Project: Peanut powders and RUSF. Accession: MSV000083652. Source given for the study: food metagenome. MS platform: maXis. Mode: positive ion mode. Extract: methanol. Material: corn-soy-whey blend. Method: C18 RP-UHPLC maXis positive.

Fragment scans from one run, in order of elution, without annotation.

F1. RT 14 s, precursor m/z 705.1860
m/z (Th)  abundance
185.042  5
203.052  9
365.105  100
366.109  13
543.132  15
705.185  41

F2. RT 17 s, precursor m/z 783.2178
m/z (Th)  abundance
98.984  20
127.038  16
145.049  32
163.060  75
164.064  5
225.015  22
261.037  100
262.041  7
264.077  5
279.046  31
325.113  18
345.102  4

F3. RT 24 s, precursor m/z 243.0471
m/z (Th)  abundance
128.105  6
131.049  7
136.932  6
154.941  6
196.099  13
241.155  100

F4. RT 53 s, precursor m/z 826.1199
m/z (Th)  abundance
188.070  35
189.073  5
205.098  11
622.028  100
623.029  17

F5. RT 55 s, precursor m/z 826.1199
m/z (Th)  abundance
188.071  36
205.098  13
622.029  100
623.031  17

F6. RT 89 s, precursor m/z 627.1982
m/z (Th)  abundance
166.085  7
204.032  12
222.046  13
305.079  9
333.074  55
334.077  7
351.084  45
352.090  7
369.101  5
462.116  8
498.150  10
541.018  8
542.010  10
560.012  5
624.033  100
625.040  18

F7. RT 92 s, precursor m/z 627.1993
m/z (Th)  abundance
204.035  7
305.075  5
333.078  27
334.072  7
351.088  21
540.003  5
542.008  6
623.039  8
624.034  100
625.029  19
627.203  5

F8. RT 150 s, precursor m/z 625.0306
m/z (Th)  abundance
477.989  4
540.006  11
622.029  100
623.033  17

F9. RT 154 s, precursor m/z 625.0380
m/z (Th)  abundance
540.007  11
622.029  100
623.032  18

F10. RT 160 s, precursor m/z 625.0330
m/z (Th)  abundance
540.006  12
622.029  100
623.032  17

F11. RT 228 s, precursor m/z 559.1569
m/z (Th)  abundance
118.087  5
162.055  100
163.058  10
190.050  25
191.049  5
208.063  14
255.065  72
256.068  12
353.033  6
387.230  5
460.224  7
557.217  15

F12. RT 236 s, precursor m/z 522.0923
m/z (Th)  abundance
201.007  9
219.017  6
255.065  72
256.069  12
277.047  100
278.050  11
293.013  6
311.026  6
329.036  6
353.034  7
365.031  4
367.049  5
439.099  13
455.066  10
481.110  67
482.118  10

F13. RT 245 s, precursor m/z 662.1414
m/z (Th)  abundance
147.044  14
175.037  25
177.053  11
181.048  30
203.031  63
204.036  9
204.065  7
207.065  64
208.066  12
229.046  63
255.069  6
257.019  10
275.039  20
311.137  7
313.118  6
337.118  28
339.141  11
369.144  6
395.056  15
421.061  8
452.216  16
455.079  100
456.082  23
474.169  11
475.172  15
478.194  9
481.101  8
494.199  5
496.216  6
510.219  12
575.250  7
615.188  7
615.245  16
622.027  7
635.277  16
662.138  10

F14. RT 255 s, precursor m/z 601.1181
m/z (Th)  abundance
110.074  6
145.029  27
151.039  24
173.021  57
177.055  100
178.056  5
199.038  38
200.036  5
229.034  8
257.024  8
275.040  32
309.005  19
327.017  16
328.021  7
345.028  21
363.041  9
365.057  5
369.027  9
389.058  5
407.060  8
425.068  90
426.070  16
445.199  8
451.085  14
461.178  8
471.054  9
513.073  7
599.143  6
601.112  19

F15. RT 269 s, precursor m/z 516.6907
m/z (Th)  abundance
109.028  7
127.038  4
145.048  5
271.060  100
272.063  14
309.007  28
310.011  6
315.025  15
327.016  17
333.034  30
334.042  6
345.027  19
346.032  5
355.038  9
363.038  12
373.049  12
513.069  9

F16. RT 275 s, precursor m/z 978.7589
m/z (Th)  abundance
86.096  84
171.075  25
171.112  55
173.092  31
181.098  26
187.142  27
189.124  41
198.087  43
199.107  58
203.085  100
228.134  30
274.096  36
311.171  30
316.168  36
324.157  25
329.183  35
345.140  25
369.181  30
387.187  25
426.237  31
429.200  29
500.235  36
598.324  24
640.357  32
674.372  25
701.711  37
702.048  41
702.382  27
707.716  34
708.053  47
708.388  38
739.386  54
739.886  33
797.935  34
798.438  43
954.028  33

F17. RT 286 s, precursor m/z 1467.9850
m/z (Th)  abundance
133.063  9
186.075  6
195.113  5
203.080  10
204.087  15
207.066  7
219.080  5
227.103  5
246.146  18
274.093  10
324.157  26
325.168  5
326.173  4
340.183  9
366.145  5
369.176  5
409.243  6
411.189  10
437.241  18
472.239  12
473.242  5
524.271  16
552.273  5
553.272  5
569.292  100
570.300  44
571.296  6
653.312  6
655.315  4
656.323  32
657.329  8
785.370  9
898.444  7
1117.615  4
1289.692  4
1290.192  8

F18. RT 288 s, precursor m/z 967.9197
m/z (Th)  abundance
86.096  89
171.077  58
171.112  84
173.091  47
181.097  61
189.123  100
198.088  51
199.107  82
203.084  84
204.087  43
216.098  42
227.102  48
228.134  45
243.133  46
274.096  72
311.172  46
312.190  37
316.167  43
324.156  76
329.184  58
369.177  53
441.234  45
512.271  41
698.363  48
701.714  49
702.048  52
707.379  40
707.717  61
708.049  67
708.382  59
739.388  40
797.935  45
798.436  49
860.126  68
860.458  45
860.792  43

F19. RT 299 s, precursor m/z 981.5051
m/z (Th)  abundance
70.065  4
86.096  3
115.086  3
143.118  4
171.116  4
187.143  3
189.123  6
198.086  3
199.107  7
203.088  3
215.139  3
216.097  5
298.138  3
329.186  3
342.179  4
369.174  3
439.360  4
441.237  3
449.734  3
507.130  9
508.140  3
701.701  3
739.395  4
741.397  3
781.438  3
796.454  3
797.925  4
809.443  3
892.204  3
979.483  3
981.505  100

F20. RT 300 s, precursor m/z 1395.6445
m/z (Th)  abundance
109.028  17
127.040  9
163.059  10
169.050  55
170.053  4
211.061  5
229.071  27
271.080  10
289.091  100
290.095  13
421.347  10
439.358  19
440.364  7
457.367  14
458.372  5
615.387  5

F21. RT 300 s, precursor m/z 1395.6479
m/z (Th)  abundance
109.028  11
127.038  12
141.018  4
145.049  5
163.060  9
169.049  30
187.060  10
211.059  5
229.070  41
289.092  100
290.095  14
421.349  8
439.356  15
440.360  5
457.368  16

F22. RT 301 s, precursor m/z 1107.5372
m/z (Th)  abundance
136.075  7
141.017  20
145.050  10
159.030  9
159.091  12
163.059  38
169.075  5
189.166  6
219.175  6
273.124  5
301.157  5
318.181  11
321.077  8
381.317  16
401.182  5
403.336  7
419.190  7
419.229  6
421.346  70
422.353  18
423.358  13
439.357  100
440.358  37
457.368  31
458.370  12
560.252  12
570.235  7
571.396  12
579.372  5
587.260  7
589.404  8
597.377  7
615.388  11
719.356  7
958.413  6
1107.521  9

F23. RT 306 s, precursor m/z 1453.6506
m/z (Th)  abundance
109.028  26
119.086  4
127.038  9
141.017  5
145.049  4
149.133  4
163.059  10
169.049  100
170.053  10
201.163  6
207.174  4
211.058  10
219.174  7
249.179  4
271.081  13
331.103  61
332.108  7
379.296  5
397.312  8
419.331  11
425.341  17
437.339  40
438.344  10
455.354  40
456.355  10
457.355  7
473.364  26
474.366  5
613.376  8
631.381  4

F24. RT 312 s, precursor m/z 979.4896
m/z (Th)  abundance
86.096  1
120.082  1
129.101  1
136.075  2
141.016  2
147.114  1
195.174  1
199.110  1
207.174  1
212.107  1
227.097  1
245.129  3
284.121  1
296.193  1
299.140  1
324.158  1
361.156  1
439.363  2
440.361  1
457.370  1
458.369  2
507.133  10
508.129  1
541.115  1
979.489  100

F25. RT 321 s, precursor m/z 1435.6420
m/z (Th)  abundance
109.028  23
127.039  5
163.060  10
169.049  97
170.052  8
211.060  9
271.081  27
331.102  100
332.105  17
421.347  13
439.357  24
440.360  8
457.368  20
458.370  5
615.390  5

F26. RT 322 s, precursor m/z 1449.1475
m/z (Th)  abundance
109.028  33
127.038  5
169.049  100
170.053  9
211.060  10
271.081  19
331.102  71
332.106  12
421.347  10
439.359  22
440.360  6
457.369  21
458.370  6
615.388  6
959.499  7
960.507  4
997.500  59
998.503  29
999.504  9
1129.545  6
1135.535  6
1136.539  4

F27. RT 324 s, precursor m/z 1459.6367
m/z (Th)  abundance
109.027  18
145.048  3
163.059  2
169.049  28
211.062  2
271.081  5
331.103  12
421.341  4
439.358  4
488.237  3
523.123  7
615.386  2
705.341  2
959.498  7
997.509  3
998.495  3
1418.618  3
1444.653  3
1459.639  100

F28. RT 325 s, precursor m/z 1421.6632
m/z (Th)  abundance
109.028  31
127.038  6
169.049  100
170.053  7
211.061  9
271.081  19
331.102  64
332.105  11
421.347  14
422.351  5
439.358  23
440.362  8
457.368  23
458.373  7
615.390  5

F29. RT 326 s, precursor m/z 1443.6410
m/z (Th)  abundance
109.028  13
127.038  2
139.038  2
169.049  33
170.050  4
211.059  3
271.079  6
331.103  18
332.111  2
339.106  2
421.348  3
439.354  6
440.358  2
457.363  4
458.373  3
507.134  6
597.374  2
616.390  2
677.357  2
959.495  8
960.507  4
981.503  7
982.507  3
997.499  4
998.491  2
1430.652  1
1443.640  100

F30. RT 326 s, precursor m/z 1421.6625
m/z (Th)  abundance
109.028  31
127.038  4
139.040  5
169.049  100
170.053  6
211.059  11
271.080  16
331.102  59
332.106  10
421.347  13
422.351  4
439.358  21
440.357  5
457.368  19
458.371  5
615.384  4

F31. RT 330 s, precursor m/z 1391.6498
m/z (Th)  abundance
109.028  31
127.038  5
139.038  4
147.065  4
169.049  100
170.052  12
211.060  12
271.081  21
331.101  65
332.106  10
421.346  16
422.351  5
439.358  30
440.359  9
457.365  28
458.372  9
615.388  5

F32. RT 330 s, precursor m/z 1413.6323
m/z (Th)  abundance
109.028  6
169.049  21
271.078  5
331.105  21
477.127  9
583.322  6
959.490  16
960.501  5
1411.870  5
1413.635  100

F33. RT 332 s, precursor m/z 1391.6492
m/z (Th)  abundance
109.028  21
110.032  4
141.018  6
169.048  100
170.053  8
211.059  9
271.081  17
331.102  46
332.107  9
381.316  4
421.346  17
439.357  23
440.362  13
457.370  24
458.377  6
597.386  5

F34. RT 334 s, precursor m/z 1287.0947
m/z (Th)  abundance
109.027  32
139.039  4
169.048  100
170.051  8
211.059  8
271.080  11
331.102  52
332.106  9
421.348  6
439.358  14
457.366  16
817.428  7
835.447  53
836.445  31
837.449  16
959.493  9
967.479  6
968.508  4
1135.532  6
1136.535  5
1268.576  4

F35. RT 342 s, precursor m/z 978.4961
m/z (Th)  abundance
189.127  9
523.127  100
524.133  20

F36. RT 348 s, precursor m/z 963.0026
m/z (Th)  abundance
85.029  8
129.054  19
147.064  6
201.165  5
331.102  5
423.363  15
441.373  5
445.135  17
481.084  6
489.125  5
491.242  12
500.246  11
507.133  100
508.138  12
509.139  6
541.107  4
835.415  6

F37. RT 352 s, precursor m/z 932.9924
m/z (Th)  abundance
129.054  8
301.087  5
415.125  5
423.366  6
451.076  4
459.114  5
476.236  5
477.123  100
478.125  18
511.097  5
786.428  11
786.936  8
787.427  5
859.457  4

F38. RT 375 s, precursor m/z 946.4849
m/z (Th)  abundance
281.070  2
343.063  6
361.074  24
946.486  100

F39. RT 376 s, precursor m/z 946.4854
m/z (Th)  abundance
299.089  10
361.071  45
946.484  100

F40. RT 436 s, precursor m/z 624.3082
m/z (Th)  abundance
540.006  11
622.030  100
